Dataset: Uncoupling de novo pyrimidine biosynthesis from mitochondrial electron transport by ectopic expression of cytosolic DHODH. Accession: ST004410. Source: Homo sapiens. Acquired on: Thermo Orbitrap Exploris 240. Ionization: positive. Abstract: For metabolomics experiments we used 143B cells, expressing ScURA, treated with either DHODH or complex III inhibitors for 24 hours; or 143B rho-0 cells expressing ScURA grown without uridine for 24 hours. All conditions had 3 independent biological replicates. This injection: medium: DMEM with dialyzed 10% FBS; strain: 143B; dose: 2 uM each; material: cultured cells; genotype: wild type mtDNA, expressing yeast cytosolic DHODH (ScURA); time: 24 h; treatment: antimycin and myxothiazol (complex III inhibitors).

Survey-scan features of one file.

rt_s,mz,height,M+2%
556,136.062,7.3e5,-
556,570.999,6.8e5,14
556,710.365,5.0e5,-
556,725.926,4.2e5,-
556,683.967,2.6e5,-
556,693.012,2.0e5,-
556,240.143,1.7e5,-
556,185.077,1.5e5,-
556,348.070,1.5e5,-
556,586.977,1.4e5,-
556,741.904,1.4e5,-
556,196.080,1.1e5,-
556,755.322,9.2e4,-
556,400.244,9.1e4,-
556,327.597,8.6e4,-
556,313.176,8.1e4,-
556,127.001,7.8e4,-
556,580.950,7.1e4,-
556,709.792,8.1e5,-
556,621.194,4.6e5,-
556,710.508,2.8e5,-
556,309.095,2.4e5,-
556,823.930,1.5e5,-
556,643.927,1.3e5,-
556,546.999,1.3e5,-
556,139.018,1.2e5,-
556,525.030,1.2e5,-
556,833.208,9.2e4,-
556,680.926,7.0e4,-
556,388.182,6.9e4,-
557,710.078,1.1e6,-
557,627.949,4.5e5,14
557,563.923,1.9e5,40
557,247.094,1.8e5,-
557,621.820,1.7e5,-
557,710.651,1.6e5,-
557,842.369,1.5e5,-
557,105.074,1.2e5,-
557,553.061,1.2e5,-
557,567.970,1.0e5,-
557,266.109,8.6e4,-
557,507.971,8.4e4,-
557,545.960,7.7e4,-
557,605.948,6.8e4,-
558,828.090,5.2e5,-
558,621.444,4.8e5,-
558,621.570,3.6e5,-
558,484.277,1.9e5,-
558,195.088,1.7e5,-
558,621.068,1.7e5,-
558,205.155,1.6e5,-
558,828.758,1.6e5,-
558,830.925,1.1e5,-
558,176.038,9.0e4,-
558,719.091,7.5e4,-
558,241.216,7.2e4,-
559,710.222,7.7e5,-
559,122.071,2.3e5,-
559,715.145,1.6e5,-
559,144.048,1.2e5,-
560,212.090,1.7e5,-
560,212.101,1.6e5,-
560,621.945,9.0e4,-
561,828.424,4.2e5,-
561,208.170,3.5e5,-
561,709.649,3.2e5,-
561,551.967,1.4e5,-
561,710.794,1.2e5,-
561,319.114,7.8e4,-
562,621.319,4.4e5,-
562,364.065,1.9e5,-
562,303.048,1.5e5,-
562,291.253,1.1e5,-
562,649.946,8.5e4,-
562,747.907,7.8e4,-
562,828.925,7.3e4,-
563,744.083,3.0e5,-
564,827.923,3.3e5,-
564,768.033,2.3e5,-
565,790.017,1.2e5,-
565,333.058,7.5e4,-
566,98.984,2.0e5,-
566,494.938,6.7e4,-
567,225.016,1.1e6,-
567,243.027,7.7e5,-
567,261.037,7.2e5,-
567,521.067,5.6e5,-
567,278.064,4.8e5,-
567,127.039,4.3e5,-
567,207.005,4.2e5,-
567,543.049,3.8e5,-
567,306.095,3.5e5,-
567,402.978,2.9e5,-
567,305.001,1.7e5,-
567,437.001,1.7e5,-
567,565.031,1.1e5,-
567,298.993,1.1e5,-
567,364.101,1.0e5,-
567,494.107,9.2e4,-
567,766.468,7.6e4,-
568,458.983,1.2e5,-
568,375.115,1.2e5,-
569,587.110,1.2e5,-
569,299.085,8.5e4,-
570,148.060,5.2e5,-
570,442.147,3.5e5,-
570,408.162,2.5e5,-
570,206.152,1.7e5,-
570,343.054,1.3e5,-
570,631.171,9.7e4,-
570,213.095,8.6e4,-
570,287.087,8.0e4,-
570,327.080,9.5e5,-
570,828.591,2.2e5,-
570,298.097,1.3e5,-
570,100.112,1.2e5,-
570,464.129,8.0e4,-
572,275.935,8.9e4,-
572,447.039,8.9e4,-
573,404.026,4.8e5,-
574,426.008,1.6e5,-
574,338.886,6.8e4,-
576,142.948,3.6e5,-
576,340.081,1.1e5,-
576,236.957,6.7e4,-
577,262.907,3.8e5,-
577,240.925,1.5e5,-
577,380.858,9.1e4,-
577,360.884,6.8e4,-
578,234.077,3.1e5,-
578,612.624,6.9e4,-
579,744.681,2.6e5,-
579,830.758,6.9e4,-
580,746.099,1.8e5,-
580,819.248,9.1e4,-
581,613.160,1.1e6,7
581,669.080,6.8e5,47
581,635.142,2.6e5,-
581,659.671,2.2e5,-
581,307.083,1.3e5,-
581,691.062,1.1e5,-
581,767.057,7.6e4,-
581,330.073,7.5e4,-
582,857.170,1.4e5,-
583,857.070,1.0e5,-
584,277.103,4.6e5,-
584,259.093,1.2e5,-
584,467.997,1.2e5,-
584,146.165,1.0e5,-
584,299.085,7.5e4,-
585,745.045,1.0e5,-
585,355.019,9.0e4,-
585,382.866,7.5e4,-
585,590.090,1.6e5,-
585,659.517,1.0e5,-
585,318.912,7.1e4,-
586,218.984,1.2e5,-
586,709.889,8.3e4,-
587,857.371,2.8e5,-
587,857.271,2.5e5,-
588,779.611,7.9e5,-
588,220.935,2.1e5,-
588,164.930,1.3e5,-
588,203.007,9.5e4,-
588,745.136,8.6e4,-
588,365.106,7.7e4,-
589,263.087,3.8e5,-
589,285.069,1.2e5,-
589,857.772,1.2e5,-
589,709.722,7.0e4,-
590,659.903,1.7e5,-
590,245.077,1.2e5,-
590,714.309,1.1e5,-
591,270.059,8.3e5,-
591,779.793,4.7e5,-
591,715.061,4.4e5,-
591,203.150,3.8e5,-
591,857.471,2.5e5,-
591,744.954,1.7e5,-
591,390.017,6.9e4,-
591,833.209,6.8e4,-
592,714.560,1.2e6,-
592,779.428,7.6e5,-
592,230.066,6.4e5,-
592,744.772,2.3e5,-
592,351.140,1.5e5,-
592,819.149,1.1e5,-
592,286.033,8.3e4,-
592,213.094,7.4e4,-
593,249.072,1.0e6,-
593,271.054,2.7e5,-
593,779.246,2.6e5,-
593,744.863,2.3e5,-
593,103.087,1.9e5,-
593,857.672,1.7e5,-
593,780.066,1.3e5,-
593,212.056,1.1e5,-
593,819.048,9.8e4,-
594,714.477,7.8e5,-
594,857.571,3.1e5,-
594,659.748,3.0e5,-
594,715.228,1.6e5,-
594,659.980,1.5e5,-
594,744.498,1.2e5,-
594,857.872,7.4e4,-
595,779.337,4.6e5,-
595,528.940,3.6e5,-
595,715.145,2.7e5,-
595,604.923,1.2e5,-
595,212.089,1.1e5,-
595,620.901,6.8e4,-
596,714.894,9.0e5,-
596,779.520,7.5e5,-
596,779.702,6.6e5,-
596,506.946,2.8e5,-
596,523.972,2.0e5,-
596,524.956,1.4e5,-
596,782.985,8.8e4,-
596,715.312,7.9e4,-
596,522.933,7.0e4,-
597,659.595,1.8e5,-
597,418.964,1.8e5,-
597,547.972,1.7e5,-
597,660.940,1.7e5,-
597,212.089,1.1e5,-
597,530.034,1.0e5,-
597,682.923,9.9e4,-
597,212.102,9.7e4,-
597,818.948,9.0e4,-
597,780.158,7.9e4,-
597,710.974,6.9e4,-
597,626.906,6.9e4,-
597,297.243,6.7e4,-
598,277.032,5.3e5,-
598,714.393,3.8e5,-
598,779.975,2.4e5,-
598,659.826,2.0e5,-
598,744.590,1.7e5,-
598,322.090,1.5e5,-
598,621.938,1.2e5,-
598,97.028,1.1e5,-
598,766.778,1.0e5,-
598,778.028,8.3e4,-
598,742.991,7.9e4,-
598,492.019,7.8e4,-
598,688.056,7.8e4,-
598,434.986,6.7e4,-
599,299.014,9.5e5,-
599,714.978,6.2e5,-
599,779.884,4.0e5,-
599,294.059,1.7e5,-
599,474.992,1.6e5,-
599,563.950,1.3e5,-
599,213.016,6.7e4,-
600,660.057,1.1e5,-
600,137.983,8.4e4,-
601,212.089,9.8e4,-
601,788.678,8.4e4,-
601,845.370,6.8e4,-
601,444.032,1.1e6,-
601,142.939,2.4e5,-
601,262.888,1.5e5,-
601,213.095,9.8e4,-
601,845.155,9.0e4,-
601,212.102,8.8e4,-
601,819.452,7.1e4,-
602,164.921,6.6e4,-
603,466.014,2.3e5,-
603,291.976,1.7e5,-
603,318.903,7.1e4,-
604,289.981,3.8e5,-
604,215.016,1.8e5,-
604,290.978,9.4e4,-
604,331.007,8.5e4,-
605,387.958,9.5e4,-
605,310.009,8.3e4,-
605,833.209,7.3e4,-
606,236.998,1.5e5,-
606,739.825,7.9e4,-
607,713.392,7.7e4,-
607,243.027,7.3e4,-
608,788.879,1.0e5,-
609,362.986,2.0e5,-
610,628.067,9.8e4,-
610,788.745,9.0e4,-
611,606.085,3.6e5,-
611,384.967,1.3e5,-
611,739.887,1.3e5,-
611,521.938,8.8e4,-
611,603.939,8.3e4,-
611,739.449,8.0e4,-
611,660.134,7.7e4,-
611,844.940,7.7e4,-
611,845.298,7.4e4,-
612,505.974,7.1e5,-
612,505.962,3.1e5,-
612,322.993,1.6e5,-
612,739.511,1.5e5,-
612,659.956,1.0e5,-
612,845.084,1.0e5,-
613,341.004,2.5e5,-
613,789.079,1.1e5,-
613,739.574,1.1e5,-
613,788.812,1.1e5,-
613,884.686,8.9e4,-
613,777.729,7.6e4,-
614,369.250,7.1e5,-
614,789.012,1.1e5,-
614,527.944,8.1e4,-
615,185.128,3.1e5,-
615,527.956,1.7e5,-
615,164.128,8.5e4,-
616,845.227,8.8e4,-
616,189.160,7.2e5,-
617,371.014,9.0e4,-
618,353.004,9.9e4,-
619,306.093,2.0e5,-
619,328.075,1.0e5,-
619,357.250,8.3e4,-
620,789.146,1.1e5,-
620,789.212,7.8e4,-
621,156.981,7.1e4,-
622,739.700,1.1e5,-
622,434.986,8.4e4,-
623,424.102,1.3e5,-
624,218.984,1.0e5,-
625,217.950,8.1e4,-
625,309.974,7.7e4,-
626,243.158,1.6e5,-
627,203.007,8.2e4,-
627,365.106,6.8e4,-
628,194.085,9.4e5,-
628,146.165,2.5e5,-
628,95.060,6.7e4,-
630,142.948,3.4e5,-
630,108.056,3.2e5,-
630,262.907,2.6e5,-
630,164.930,2.1e5,-
630,111.055,2.1e5,-
630,156.991,1.9e5,-
630,97.040,1.3e5,-
630,115.964,9.7e4,-
630,158.986,7.4e4,-
630,236.957,7.2e4,-
633,115.087,1.8e5,-
633,70.065,7.0e4,-
633,116.071,4.8e5,-
633,789.212,1.4e5,-
633,739.699,1.1e5,-
633,788.946,1.0e5,-
634,777.264,6.6e4,-
635,897.070,8.4e4,-
635,212.089,7.6e4,-
636,603.024,7.4e5,6
636,625.006,2.3e5,-
636,739.762,1.2e5,-
636,845.083,1.1e5,-
636,257.153,8.1e4,-
636,757.006,8.0e4,-
636,744.681,6.9e4,-
637,405.010,9.3e5,-
637,581.042,2.7e5,-
637,66.452,7.9e4,-
637,845.298,7.7e4,-
637,778.988,6.8e4,-
638,422.036,2.4e5,-
638,561.945,2.1e5,-
638,699.963,1.4e5,-
638,562.994,1.2e5,-
638,596.945,1.1e5,40
638,845.227,1.0e5,-
639,545.980,9.1e5,4
639,563.978,3.8e5,13
639,643.944,1.1e5,-
639,721.947,9.8e4,-
639,777.663,8.8e4,-
639,581.005,8.4e4,-
639,212.090,6.8e4,-
640,567.962,2.8e5,-
640,545.968,2.1e5,-
640,739.636,1.1e5,-
640,583.926,9.2e4,-
640,585.960,9.0e4,-
641,845.155,6.7e4,-
642,161.129,5.4e5,-
642,144.102,7.3e4,-
644,196.118,9.4e5,-
648,262.907,9.5e4,-
649,176.971,7.4e5,-
649,209.033,1.2e5,-
650,253.023,2.1e5,-
653,176.971,8.6e5,-
653,178.059,9.3e4,-
653,820.338,6.7e4,-
654,789.079,1.0e5,-
656,128.954,1.3e5,-
656,251.989,1.0e5,-
656,833.209,7.3e4,-
657,176.971,1.0e6,-
659,255.019,9.2e4,-
